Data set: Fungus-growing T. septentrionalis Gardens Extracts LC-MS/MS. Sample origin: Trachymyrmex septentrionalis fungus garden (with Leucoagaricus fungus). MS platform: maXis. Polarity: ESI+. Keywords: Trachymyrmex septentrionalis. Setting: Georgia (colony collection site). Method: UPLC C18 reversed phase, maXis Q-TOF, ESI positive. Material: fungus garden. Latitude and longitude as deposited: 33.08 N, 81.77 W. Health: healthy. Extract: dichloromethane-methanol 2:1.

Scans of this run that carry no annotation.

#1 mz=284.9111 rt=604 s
m/z (Th): 283.243 256.916 251.905 238.882 237.146 233.903 232.875 230.890 230.866 228.897 221.857 220.867 217.886 217.116 215.892 215.870 212.887 209.186 202.866 197.872 192.876 181.119 146.996 135.973 126.966 117.960 115.964 100.936
int: 13 12 13 49 15 19 24 20 28 15 12 25 21 12 69 12 13 13 61 14 22 17 12 19 23 11 100 12

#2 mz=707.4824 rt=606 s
m/z (Th): 705.536 705.431 704.477 648.104 645.505 641.475 640.495 639.499 611.491 607.380 561.981 495.262 455.015 421.247 420.309 388.049 359.251 335.170 325.204 306.169 301.046 289.173 286.157 263.134 258.147 222.864 217.100 202.120
int: 27 12 38 13 19 13 76 100 11 9 12 11 13 10 9 10 12 12 27 11 15 13 14 10 10 13 14 10

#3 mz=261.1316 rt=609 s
m/z (Th): 261.129 200.116 192.870 186.044 185.070 175.998 168.076 147.097 124.088
int: 100 13 9 13 6 10 8 11 7

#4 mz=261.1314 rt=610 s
m/z (Th): 261.135 259.115 233.141 225.875 217.867 216.096 215.894 202.868 180.995 177.125 163.088
int: 100 10 6 13 8 11 16 10 13 19 15

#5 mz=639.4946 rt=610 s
m/z (Th): 639.493 636.154 624.286 603.395 549.234 525.351 496.338 478.938 476.977 475.137 472.002 471.234 452.292 418.262 391.378 359.259 356.066 337.282 313.202 235.231 233.227 223.060 219.170 201.162 135.969 127.092 123.118 117.961
int: 100 12 12 9 7 8 13 9 10 13 11 6 8 15 10 25 8 21 10 16 10 16 8 11 9 9 11 10

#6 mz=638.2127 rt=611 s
m/z (Th): 636.470 635.459 589.392 579.179 571.995 553.032 469.206 444.960 428.025 423.268 355.161 340.153 339.182 337.269 269.959 149.130 128.960
int: 51 24 31 39 42 39 30 40 42 51 87 22 45 24 51 100 42

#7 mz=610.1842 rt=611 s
m/z (Th): 421.000 418.987 416.039 415.039 402.991 401.977 400.983 357.069 356.073 355.069 326.963 301.062 300.075 299.062 285.012 283.044 281.051 279.158 271.002 268.981 266.996 240.097 239.098 221.087 177.088 167.055 149.037 147.064
int: 10 8 9 13 8 14 22 13 37 100 7 11 7 37 34 8 25 7 6 6 31 14 40 77 6 7 8 20

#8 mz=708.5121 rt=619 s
m/z (Th): 664.445 663.452 639.518 608.406 607.392 581.449 552.369 552.328 551.327 542.372 520.985 496.257 495.263 439.199 417.306 376.964 363.172 350.153 284.980 280.145 269.098 245.190 241.140 188.087 171.062 158.941 140.971 115.964
int: 49 48 13 32 69 12 15 28 100 15 13 18 53 33 13 13 12 13 15 16 15 19 13 15 15 18 12 12

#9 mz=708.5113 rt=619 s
m/z (Th): 708.518 705.476 686.139 665.447 664.461 663.569 663.447 609.397 608.395 607.388 607.310 553.329 552.334 552.259 551.327 551.260 511.163 497.267 496.271 495.325 495.265 475.334 440.201 439.205 439.132 305.159 185.988 147.079
int: 2 2 2 3 14 2 42 9 42 92 2 5 38 2 100 4 3 8 33 2 80 2 4 15 3 3 2 2

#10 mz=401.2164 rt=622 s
m/z (Th): 399.244 397.184 377.992 355.680 354.689 354.168 353.719 353.671 353.181 352.679 350.001 345.655 345.151 344.671 325.150 278.096 271.115 266.097 265.106 264.107 248.067 246.082 232.062 168.875 154.019 147.114 117.961 115.967
int: 10 12 11 10 24 16 15 45 55 100 9 12 9 11 11 9 9 18 9 11 15 18 9 11 9 11 18 11

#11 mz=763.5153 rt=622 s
m/z (Th): 763.505 719.428 719.388 706.322 666.309 665.464 664.312 663.448 662.281 630.530 622.474 621.485 609.392 608.252 599.497 552.278 552.241 551.318 465.342 344.263 225.036 184.071 164.009 102.075 101.097 101.071 98.068 97.079
int: 15 5 9 6 6 6 16 12 6 8 7 13 6 9 16 8 5 7 6 5 6 8 15 13 6 100 14 6

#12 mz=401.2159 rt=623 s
m/z (Th): 354.663 354.179 353.674 353.181 352.679 347.992 329.174 327.967 325.152 317.147 310.038 307.978 295.959 291.159 280.054 274.093 270.279 262.048 208.998 201.129 192.145 176.994 149.984 133.970 131.973 131.063 123.114 116.968
int: 9 18 41 31 100 8 6 9 18 8 9 7 8 7 6 7 9 7 7 8 6 6 7 9 11 8 9 6

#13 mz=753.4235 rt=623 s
m/z (Th): 751.276 749.824 727.356 724.388 708.004 693.416 692.432 691.907 691.417 687.431 686.434 686.354 685.434 685.366 669.342 651.458 647.412 612.534 607.400 551.330 535.290 495.217 480.384 327.231 269.171 162.134 147.117 95.075
int: 10 5 6 6 6 12 7 11 6 21 40 9 100 7 5 4 9 5 8 6 7 6 6 4 5 4 8 7

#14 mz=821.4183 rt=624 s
m/z (Th): 819.601 817.058 804.211 781.999 710.543 693.525 687.450 686.440 685.504 685.428 676.830 673.407 663.454 606.540 482.963 478.315 477.312 423.130 412.141 404.049 353.003 307.976 271.204 219.170 171.220 161.076 160.065 156.137
int: 8 9 8 6 7 10 6 56 12 100 6 10 8 7 7 14 17 11 6 9 11 11 7 6 11 7 8 8

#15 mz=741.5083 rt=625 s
m/z (Th): 741.506 739.417 694.304 686.429 685.521 685.438 684.990 667.792 607.381 600.513 599.496 587.021 556.974 470.214 391.281 374.169 339.294 306.278 286.977 263.247 242.134 226.954 190.994 173.084 155.066 149.132 146.117 141.047
int: 100 7 8 10 8 11 8 8 8 31 45 7 7 7 7 7 7 15 6 13 8 10 8 9 7 8 9 7

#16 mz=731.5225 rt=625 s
m/z (Th): 731.528 729.548 728.484 699.415 689.440 688.451 687.444 687.358 687.161 686.443 685.419 663.587 607.335 603.395 590.534 567.222 519.359 516.949 512.159 479.144 384.323 375.136 356.201 338.110 305.998 264.180 226.957 117.091
int: 30 12 5 5 6 30 100 8 6 36 6 6 6 7 4 6 4 4 7 5 4 5 4 5 8 7 7 7

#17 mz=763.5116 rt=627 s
m/z (Th): 763.515 761.073 728.506 719.476 695.333 623.480 622.467 621.487 610.990 601.521 599.501 546.924 461.475 458.245 439.225 418.984 377.314 359.260 319.121 284.286 272.093 265.107 230.923 226.943 184.070 164.010 120.967 101.072
int: 30 13 14 45 13 16 31 71 12 19 63 12 11 14 32 16 14 18 19 13 14 12 15 12 33 100 45 21

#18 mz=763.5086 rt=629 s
m/z (Th): 761.543 721.468 718.448 717.004 631.024 624.484 622.479 621.491 613.453 610.996 600.513 599.497 559.511 501.049 483.267 481.215 241.012 227.182 214.162 196.901 195.006 185.085 164.006 135.113 117.963 115.969 104.104 101.072
int: 26 13 13 15 20 15 21 16 16 16 36 23 26 21 14 13 22 19 13 13 12 13 84 15 18 17 15 100

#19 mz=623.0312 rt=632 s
m/z (Th): 623.032 558.016 540.009 479.003 478.980 477.990 477.345 475.999 455.990 416.984 415.961 413.971 393.966 373.973 353.963 352.942 339.151 309.952 303.183 303.112 291.936 269.939 248.986 245.944 230.915 227.925 170.003 117.960
int: 100 32 73 7 8 38 6 15 7 6 12 11 19 7 7 7 6 8 7 8 15 12 6 12 6 6 7 6

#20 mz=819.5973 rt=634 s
m/z (Th): 819.592 817.988 817.627 817.572 817.488 760.544 749.226 705.506 705.468 686.486 654.240 597.396 538.252 473.137 433.054 410.083 407.076 344.948 328.040 316.970 315.156 294.936 279.156 259.091 226.951 221.078 157.095 152.977
int: 100 7 14 30 8 6 6 7 8 8 7 8 7 9 8 6 7 7 8 8 6 7 7 10 8 6 11 11

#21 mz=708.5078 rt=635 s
m/z (Th): 705.465 664.461 663.513 663.461 642.514 641.506 609.386 608.394 607.389 553.319 552.340 551.328 508.148 497.271 496.262 495.275 495.174 486.936 443.942 439.212 322.169 257.999 253.017 219.092 217.084 176.037 123.001 121.966
int: 11 24 9 35 77 100 9 16 60 9 21 92 10 12 14 61 10 9 9 10 9 9 9 9 9 8 9 11

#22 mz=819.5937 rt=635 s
m/z (Th): 819.589 817.576 817.443 789.601 787.291 783.073 749.248 708.503 708.446 707.457 685.435 651.520 651.366 642.290 633.399 627.388 613.515 595.315 547.353 547.291 389.007 362.192 265.252 228.054 207.017 175.017 119.957 116.074
int: 100 26 6 11 10 7 7 9 7 18 22 8 7 8 9 7 10 8 7 9 11 10 10 8 7 8 7 14

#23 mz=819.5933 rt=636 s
m/z (Th): 819.600 817.668 817.583 816.682 816.583 816.339 808.466 775.340 764.553 750.256 708.461 707.463 705.443 686.437 671.398 664.911 624.315 595.341 593.069 446.102 443.165 397.401 356.115 283.943 249.257 202.988 159.095 109.081
int: 100 5 29 10 16 11 5 7 7 5 13 9 19 7 11 10 14 12 9 9 9 10 6 16 9 9 12 7

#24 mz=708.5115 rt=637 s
m/z (Th): 705.536 705.444 688.466 687.140 664.456 663.448 663.387 648.410 642.514 641.555 641.505 609.381 608.392 607.396 603.452 566.952 559.529 552.321 551.328 496.283 495.264 439.208 422.976 418.310 385.234 303.155 236.993 107.085
int: 12 15 11 24 24 25 11 13 43 11 13 17 36 46 17 11 11 18 51 11 100 16 12 12 16 13 12 16

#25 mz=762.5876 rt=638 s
m/z (Th): 762.586 760.565 759.490 727.451 721.476 719.459 694.598 650.463 622.559 622.474 621.494 606.466 600.508 599.506 533.408 492.339 464.277 439.213 419.269 407.182 336.221 336.195 320.301 184.074 164.007 161.129 120.966 101.073
int: 100 9 11 7 8 13 15 26 8 9 21 14 7 14 11 16 7 7 10 9 16 8 8 11 46 8 31 11

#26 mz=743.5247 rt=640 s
m/z (Th): 743.530 741.578 741.509 713.528 659.536 615.520 615.484 606.456 605.436 601.502 600.526 599.518 574.640 538.441 486.307 447.019 409.331 408.306 361.182 317.164 313.207 213.000 190.161 164.004 161.069 133.103 131.031 127.982
int: 100 19 14 13 12 11 17 10 21 16 15 31 15 12 12 10 15 12 14 15 13 12 13 15 14 17 22 15

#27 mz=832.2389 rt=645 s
m/z (Th): 730.943 554.281 550.032 505.362 499.316 470.207 429.092 415.242 415.030 400.984 379.206 359.015 356.066 355.150 355.068 313.105 299.065 282.053 265.054 239.089 218.089 209.007 207.025 206.891 190.992 184.981 167.058 150.049
int: 15 15 15 12 12 12 14 12 18 19 13 18 23 13 100 13 15 16 12 30 17 12 13 13 14 17 23 13

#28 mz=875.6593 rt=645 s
m/z (Th): 875.656 873.568 873.168 873.114 872.622 809.582 766.625 765.838 750.523 733.466 731.449 662.453 650.019 574.036 515.004 502.326 481.891 476.181 447.276 375.213 365.120 359.173 309.281 286.986 286.931 282.058 241.091 226.947
int: 100 18 12 12 22 21 9 14 14 13 12 10 9 13 12 10 13 16 9 10 17 13 14 16 13 10 20 9

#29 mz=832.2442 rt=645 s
m/z (Th): 829.473 761.531 719.467 576.264 560.521 503.106 429.094 415.035 379.206 379.119 359.028 356.069 355.067 344.995 341.011 303.012 300.061 299.063 285.009 282.052 281.049 241.106 239.098 223.089 221.081 167.056 149.044 147.066
int: 22 14 16 18 18 14 22 25 16 18 49 42 100 14 19 17 27 53 30 36 31 14 24 22 26 17 28 14

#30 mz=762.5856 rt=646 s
m/z (Th): 762.585 760.574 727.447 719.469 651.464 650.462 650.412 621.487 606.486 548.387 540.345 539.332 538.333 494.350 476.337 438.286 418.263 380.216 363.219 362.197 318.219 306.131 288.128 280.159 179.145 164.011 135.119 107.038
int: 100 7 7 8 18 37 7 8 7 6 6 6 9 18 6 6 16 6 6 11 9 9 9 8 7 7 10 7

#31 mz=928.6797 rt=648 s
m/z (Th): 928.682 926.682 925.317 886.067 868.670 867.403 866.644 841.283 841.048 824.552 817.566 816.599 808.972 756.513 754.521 713.087 686.414 623.501 529.994 414.008 380.167 378.331 360.978 356.073 267.071 226.954 215.169 176.064
int: 100 8 14 13 10 16 13 17 11 10 16 13 8 10 9 13 8 8 12 9 11 13 15 13 14 26 10 13

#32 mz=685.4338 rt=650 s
m/z (Th): 685.443 619.424 579.185 532.994 496.273 429.079 361.048 361.023 360.020 359.070 359.030 357.062 344.015 341.023 339.146 324.107 299.060 284.999 263.132 240.092 239.095 228.029 225.041 221.090 215.105 158.963 149.044 142.054
int: 100 13 14 13 10 19 16 10 9 11 31 9 26 26 10 13 27 18 10 16 16 11 10 16 13 12 26 10

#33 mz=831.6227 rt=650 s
m/z (Th): 831.635 829.462 828.132 786.550 760.947 719.488 652.307 598.456 568.233 415.043 401.979 361.190 359.033 358.077 356.074 355.064 325.289 319.125 293.012 268.182 267.085 265.066 239.103 238.031 229.006 226.951 225.045 221.086
int: 100 10 14 10 11 10 9 8 9 10 12 10 13 12 9 18 14 10 11 12 15 16 20 9 9 8 18 12

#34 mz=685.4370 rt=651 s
m/z (Th): 685.429 683.410 682.294 618.453 583.319 580.261 563.395 551.101 495.962 454.978 430.104 429.092 401.317 389.261 371.317 359.038 349.229 342.028 341.046 330.391 326.983 281.070 247.102 225.042 215.997 207.027 187.126 172.980
int: 100 11 10 15 8 8 15 9 9 12 9 10 11 9 9 14 9 9 14 11 10 12 10 8 12 10 12 12

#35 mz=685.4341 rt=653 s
m/z (Th): 683.862 645.045 640.023 629.513 622.419 619.238 616.272 600.967 593.364 592.296 548.263 462.361 430.087 400.315 376.307 361.244 359.027 343.015 341.021 330.960 325.319 316.954 282.056 243.954 240.263 237.032 210.981 167.995
int: 34 43 51 44 72 49 52 61 45 36 60 39 46 57 65 58 48 44 50 43 57 40 40 59 44 100 85 63

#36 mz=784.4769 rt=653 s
m/z (Th): 784.471 781.588 762.497 749.422 741.439 739.423 720.658 719.965 602.521 595.409 538.947 511.029 508.355 504.267 471.024 417.169 380.057 370.963 336.996 304.977 279.224 261.180 238.945 184.073 167.983 147.008 125.085 107.963
int: 41 12 17 13 15 13 12 13 11 12 12 13 12 12 12 14 15 12 12 16 15 12 14 100 18 14 21 14

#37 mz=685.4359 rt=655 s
m/z (Th): 683.449 682.577 682.214 669.215 649.011 620.987 619.968 615.432 614.589 603.387 592.283 568.913 541.967 538.173 537.063 504.904 484.032 474.981 345.200 333.348 332.907 285.001 269.868 240.097 209.132 166.121 162.124 129.989
int: 66 51 51 66 61 52 67 81 75 54 53 55 77 55 68 62 76 62 52 75 66 73 64 60 87 92 100 92

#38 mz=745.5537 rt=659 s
m/z (Th): 743.560 742.728 725.498 709.022 636.972 635.379 634.418 633.500 633.447 633.379 623.935 615.355 605.422 602.493 600.508 590.969 582.229 573.806 521.295 449.192 351.978 308.900 243.016 223.060 215.181 195.071 162.991 155.085
int: 65 30 67 33 55 41 38 53 100 51 29 33 44 26 51 45 28 41 28 43 28 31 50 51 40 38 32 43

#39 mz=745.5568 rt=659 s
m/z (Th): 745.552 743.576 743.482 742.667 706.126 677.459 636.469 635.447 634.443 633.443 552.343 525.057 522.101 521.301 511.040 503.288 489.104 410.185 409.189 404.972 403.875 312.193 293.142 263.237 236.142 228.172 133.970 119.086
int: 100 16 7 4 4 4 7 13 8 38 4 4 4 6 5 6 6 4 5 7 4 5 4 3 4 5 5 4

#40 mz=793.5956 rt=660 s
m/z (Th): 793.592 792.016 791.609 790.599 759.448 725.039 707.562 705.447 682.271 658.481 600.509 599.495 593.037 589.000 564.456 514.372 513.376 491.364 418.253 408.288 341.020 266.943 252.977 222.017 219.039 185.994 173.092 146.979
int: 100 9 8 11 8 8 14 8 10 10 16 11 8 11 10 10 11 10 10 8 8 10 7 10 15 10 16 16

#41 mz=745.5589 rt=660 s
m/z (Th): 745.559 743.595 743.535 743.031 725.163 717.451 702.373 681.263 677.559 653.872 635.446 634.439 633.433 633.291 613.529 522.312 521.301 501.163 479.099 459.315 447.305 414.252 391.241 321.125 305.066 272.977 247.247 171.971
int: 100 11 3 2 3 2 2 3 2 2 6 7 26 2 3 10 9 2 2 3 4 2 3 3 2 2 2 2

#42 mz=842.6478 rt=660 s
m/z (Th): 842.646 840.716 840.668 840.628 839.347 774.575 754.448 735.553 734.534 732.519 731.544 730.518 678.413 622.393 614.956 510.374 504.397 504.249 438.020 405.050 396.949 394.290 392.292 379.922 258.166 236.031 205.054 176.073
int: 100 3 8 10 3 3 4 4 4 3 4 10 3 3 4 4 3 4 3 5 3 3 3 3 4 3 3 3

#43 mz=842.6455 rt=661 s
m/z (Th): 842.650 840.637 840.578 839.019 838.241 803.092 731.594 731.525 730.510 728.575 728.476 725.519 709.617 674.482 611.045 603.510 545.407 507.078 489.262 480.356 474.312 436.977 418.997 343.166 308.192 236.039 167.922 147.116
int: 100 16 6 4 5 5 8 4 14 4 4 4 3 4 4 4 4 4 5 4 4 4 4 4 4 6 5 7

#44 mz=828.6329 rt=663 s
m/z (Th): 828.639 759.437 758.473 714.437 707.494 690.999 673.509 634.480 621.481 590.048 576.427 554.336 447.287 422.975 392.284 391.280 372.964 342.189 330.193 319.997 279.146 255.029 222.970 221.091 216.918 207.142 173.082 157.995
int: 100 10 11 13 11 11 13 14 11 10 18 14 10 11 21 52 16 10 10 11 10 14 11 14 11 16 10 10

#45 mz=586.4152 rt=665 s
m/z (Th): 586.418 584.495 584.266 582.901 549.005 544.975 541.112 520.963 506.987 402.983 402.277 398.986 398.854 374.054 373.181 369.974 297.289 290.951 273.037 120.964 117.959
int: 100 6 9 16 6 8 7 7 8 8 12 12 11 7 10 10 6 10 7 8 14

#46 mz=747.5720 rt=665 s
m/z (Th): 747.573 746.034 745.566 744.844 744.574 744.515 725.823 656.435 637.455 636.453 635.446 634.436 633.418 629.528 524.331 523.307 521.327 521.298 506.207 503.309 477.308 311.150 305.184 303.233 290.002 273.019 217.140 184.125
int: 100 2 19 2 3 2 1 1 2 10 15 8 4 1 4 1 3 2 1 1 2 1 1 1 2 2 2 2

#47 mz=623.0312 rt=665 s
m/z (Th): 623.032 621.413 558.019 541.015 540.005 477.997 475.997 455.987 433.979 413.982 411.999 411.948 395.958 394.963 394.048 393.967 351.957 349.974 311.944 290.934 289.936 267.921 229.919 219.163 211.874 185.027 167.021 106.958
int: 100 12 50 10 87 45 31 18 11 16 10 9 13 16 14 19 10 10 13 18 13 10 10 9 12 12 11 10

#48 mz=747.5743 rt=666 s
m/z (Th): 747.575 745.560 744.548 715.957 637.445 636.457 635.512 635.450 633.429 605.558 589.007 563.347 524.345 524.312 523.321 521.307 506.322 505.303 409.184 409.097 399.162 395.295 393.169 384.038 345.036 343.230 272.991 184.068
int: 100 9 1 1 1 6 1 18 6 2 1 1 2 2 5 2 1 2 1 1 1 1 1 1 2 1 2 1

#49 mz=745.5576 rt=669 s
m/z (Th): 745.555 743.571 681.269 636.440 635.446 634.504 634.446 633.433 611.490 607.557 523.322 522.351 522.313 521.299 509.364 489.059 477.322 459.001 409.173 351.207 337.240 308.298 276.969 253.009 251.017 175.024 139.082 113.095
int: 100 3 3 6 14 4 13 38 3 3 4 3 4 11 3 2 3 3 4 3 3 5 3 4 3 3 4 3

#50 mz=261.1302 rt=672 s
m/z (Th): 261.133 219.163 206.122 184.096 175.120 164.071 147.095
int: 100 9 14 15 11 9 19

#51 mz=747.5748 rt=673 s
m/z (Th): 747.573 745.559 745.152 744.835 698.454 695.799 637.456 636.452 635.447 634.442 633.426 608.463 559.964 530.349 523.324 522.317 521.310 503.298 479.023 412.074 411.203 409.190 393.156 305.171 296.159 283.026 177.019 140.973
int: 62 100 2 4 2 3 3 4 16 10 14 3 3 2 4 3 6 4 3 2 2 8 2 2 2 2 2 3
